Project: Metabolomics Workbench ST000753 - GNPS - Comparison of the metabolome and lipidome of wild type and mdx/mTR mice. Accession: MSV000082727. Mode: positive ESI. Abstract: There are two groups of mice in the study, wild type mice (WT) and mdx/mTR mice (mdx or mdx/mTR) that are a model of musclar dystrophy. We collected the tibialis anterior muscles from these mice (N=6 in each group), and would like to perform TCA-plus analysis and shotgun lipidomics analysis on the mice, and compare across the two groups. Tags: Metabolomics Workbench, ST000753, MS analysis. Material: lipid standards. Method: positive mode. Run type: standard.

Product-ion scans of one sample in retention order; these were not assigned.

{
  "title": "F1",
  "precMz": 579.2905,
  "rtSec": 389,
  "mz_array": [579.292, 301.141],
  "intensity_array": [177, 1000]
}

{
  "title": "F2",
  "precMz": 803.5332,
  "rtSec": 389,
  "mz_array": [803.527, 716.460, 413.266],
  "intensity_array": [792, 178, 1000]
}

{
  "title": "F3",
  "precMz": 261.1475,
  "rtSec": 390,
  "mz_array": [226.186, 160.037, 159.000, 156.103, 139.998, 99.977, 98.986, 98.975, 59.065],
  "intensity_array": [354, 224, 334, 74, 105, 236, 176, 1000, 91]
}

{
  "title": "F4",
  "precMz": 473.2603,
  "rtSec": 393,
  "mz_array": [473.265, 415.277, 414.280, 413.265, 301.140, 88.110, 59.063],
  "intensity_array": [1000, 35, 15, 266, 62, 20, 142]
}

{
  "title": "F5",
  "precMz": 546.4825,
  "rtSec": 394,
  "mz_array": [546.484, 544.659, 529.374, 403.237, 403.220, 357.297, 335.255, 291.235, 247.206, 209.119, 177.114, 165.089, 133.085, 121.064],
  "intensity_array": [1000, 8, 134, 21, 8, 6, 14, 19, 11, 6, 9, 8, 16, 6]
}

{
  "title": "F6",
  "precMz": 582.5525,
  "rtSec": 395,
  "mz_array": [582.548, 565.539, 565.462, 565.440, 547.434, 523.396, 491.373, 473.367, 303.153, 302.147, 301.142, 253.107, 191.106, 59.062],
  "intensity_array": [1000, 51, 79, 72, 337, 84, 186, 136, 94, 114, 86, 92, 80, 69]
}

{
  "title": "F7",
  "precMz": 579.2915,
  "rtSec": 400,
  "mz_array": [579.292, 301.141],
  "intensity_array": [208, 1000]
}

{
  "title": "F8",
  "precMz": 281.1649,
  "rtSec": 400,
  "mz_array": [281.165, 207.091, 206.086, 205.088, 151.028, 150.025, 149.022],
  "intensity_array": [292, 187, 82, 58, 1000, 808, 531]
}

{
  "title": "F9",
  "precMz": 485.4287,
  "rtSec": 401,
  "mz_array": [468.444, 424.994, 256.255, 88.112, 71.064, 59.062],
  "intensity_array": [279, 67, 155, 91, 109, 1000]
}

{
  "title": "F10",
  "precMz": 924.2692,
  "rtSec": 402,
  "mz_array": [924.270, 889.231, 651.146, 519.137, 503.107, 445.119, 429.088, 371.100, 355.070, 341.017, 297.082, 281.051, 266.998, 223.064],
  "intensity_array": [1000, 151, 12, 31, 30, 154, 192, 233, 207, 61, 17, 49, 14, 16]
}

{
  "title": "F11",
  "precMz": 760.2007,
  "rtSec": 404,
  "mz_array": [760.199, 447.099, 445.125, 429.086, 371.101, 355.069, 341.019, 297.082, 281.050, 267.000, 223.063],
  "intensity_array": [1000, 18, 46, 92, 384, 304, 32, 25, 70, 37, 49]
}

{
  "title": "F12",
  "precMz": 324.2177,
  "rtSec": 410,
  "mz_array": [324.215, 279.158, 205.085, 149.023, 86.095],
  "intensity_array": [1000, 363, 175, 321, 30]
}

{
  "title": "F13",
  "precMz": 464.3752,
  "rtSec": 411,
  "mz_array": [464.372, 447.340, 447.321, 423.327, 417.317, 391.274, 382.395, 354.379, 165.038, 149.028, 74.098],
  "intensity_array": [1000, 28, 46, 28, 27, 37, 37, 35, 31, 38, 655]
}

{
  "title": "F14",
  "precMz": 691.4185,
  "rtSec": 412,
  "mz_array": [691.417, 413.266, 301.140],
  "intensity_array": [301, 1000, 312]
}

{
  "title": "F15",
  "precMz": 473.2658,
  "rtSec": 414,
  "mz_array": [473.263, 456.426, 456.332, 414.303, 414.279, 414.254, 413.281, 413.260, 413.149, 391.160, 306.908, 301.139, 59.063],
  "intensity_array": [1000, 23, 29, 17, 22, 17, 89, 228, 17, 11, 10, 41, 123]
}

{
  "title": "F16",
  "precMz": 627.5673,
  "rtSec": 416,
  "mz_array": [627.563, 610.516, 610.492, 592.507, 571.285, 515.205, 413.267, 328.255, 327.250, 310.239, 301.146, 296.232, 295.230, 59.063],
  "intensity_array": [1000, 99, 32, 38, 37, 30, 49, 44, 39, 49, 44, 32, 28, 106]
}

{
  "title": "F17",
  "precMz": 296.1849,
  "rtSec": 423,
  "mz_array": [279.159, 205.086, 149.023],
  "intensity_array": [252, 193, 1000]
}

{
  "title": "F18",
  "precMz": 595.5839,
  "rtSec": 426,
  "mz_array": [595.590, 578.527, 577.539, 577.504, 535.551, 535.503, 517.516, 317.120, 281.248, 265.268, 264.280, 264.265, 263.229, 59.061],
  "intensity_array": [1000, 261, 364, 113, 36, 36, 40, 61, 53, 111, 56, 141, 41, 66]
}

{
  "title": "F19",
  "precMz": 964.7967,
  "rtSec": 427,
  "mz_array": [964.793, 574.515, 413.265],
  "intensity_array": [629, 1000, 190]
}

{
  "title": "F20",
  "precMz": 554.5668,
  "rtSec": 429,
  "mz_array": [536.530, 518.521, 283.281, 266.274, 265.272, 264.269],
  "intensity_array": [1000, 110, 51, 183, 347, 203]
}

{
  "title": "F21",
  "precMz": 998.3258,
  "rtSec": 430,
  "mz_array": [963.250, 725.162, 519.140, 503.107, 445.119, 429.089, 415.036, 371.102, 355.069, 341.018, 297.082, 281.051, 266.999, 223.064],
  "intensity_array": [702, 48, 153, 396, 702, 737, 53, 1000, 817, 269, 65, 266, 72, 60]
}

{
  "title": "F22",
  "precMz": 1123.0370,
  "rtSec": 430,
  "mz_array": [1123.032, 1093.225, 847.310, 847.262, 576.539, 576.512, 575.504, 574.544, 574.510, 571.470, 571.434, 570.445, 569.447, 558.557],
  "intensity_array": [801, 187, 439, 531, 226, 302, 317, 407, 957, 301, 1000, 451, 180, 223]
}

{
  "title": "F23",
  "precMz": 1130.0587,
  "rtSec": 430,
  "mz_array": [1130.051, 578.532, 577.526, 576.523, 575.520, 574.515],
  "intensity_array": [1000, 61, 221, 316, 231, 92]
}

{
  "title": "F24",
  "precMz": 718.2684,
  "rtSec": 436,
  "mz_array": [611.274, 611.245, 579.521, 579.502, 185.077, 184.072],
  "intensity_array": [270, 180, 175, 175, 371, 1000]
}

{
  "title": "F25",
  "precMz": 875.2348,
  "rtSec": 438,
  "mz_array": [875.247, 815.526, 785.566, 762.579, 605.292, 492.350, 59.063],
  "intensity_array": [1000, 37, 22, 50, 16, 43, 54]
}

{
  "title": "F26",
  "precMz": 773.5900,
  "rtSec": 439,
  "mz_array": [773.590, 762.598, 725.513, 601.521, 184.073],
  "intensity_array": [211, 1000, 129, 61, 121]
}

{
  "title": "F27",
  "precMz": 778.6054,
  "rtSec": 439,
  "mz_array": [778.602, 743.625, 720.553, 579.533],
  "intensity_array": [1000, 22, 272, 391]
}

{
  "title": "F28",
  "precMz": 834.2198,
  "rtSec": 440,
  "mz_array": [834.218, 784.571, 731.439, 725.515, 580.526, 445.120, 429.089, 371.101, 355.071, 341.019, 297.083, 281.050, 266.996, 223.064],
  "intensity_array": [1000, 31, 17, 23, 16, 91, 58, 215, 227, 32, 18, 41, 16, 25]
}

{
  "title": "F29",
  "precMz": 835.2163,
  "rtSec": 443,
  "mz_array": [835.225, 818.180, 784.572, 775.471, 764.507, 715.459, 656.908, 446.125, 445.116, 430.091, 372.104, 371.101, 356.071, 355.072],
  "intensity_array": [1000, 48, 74, 50, 48, 115, 44, 52, 40, 57, 102, 112, 88, 100]
}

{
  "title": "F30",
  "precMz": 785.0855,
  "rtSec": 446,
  "mz_array": [785.083, 726.511, 725.508, 602.520, 601.516, 580.540, 579.533, 455.252, 146.981],
  "intensity_array": [1000, 329, 938, 159, 579, 68, 268, 38, 136]
}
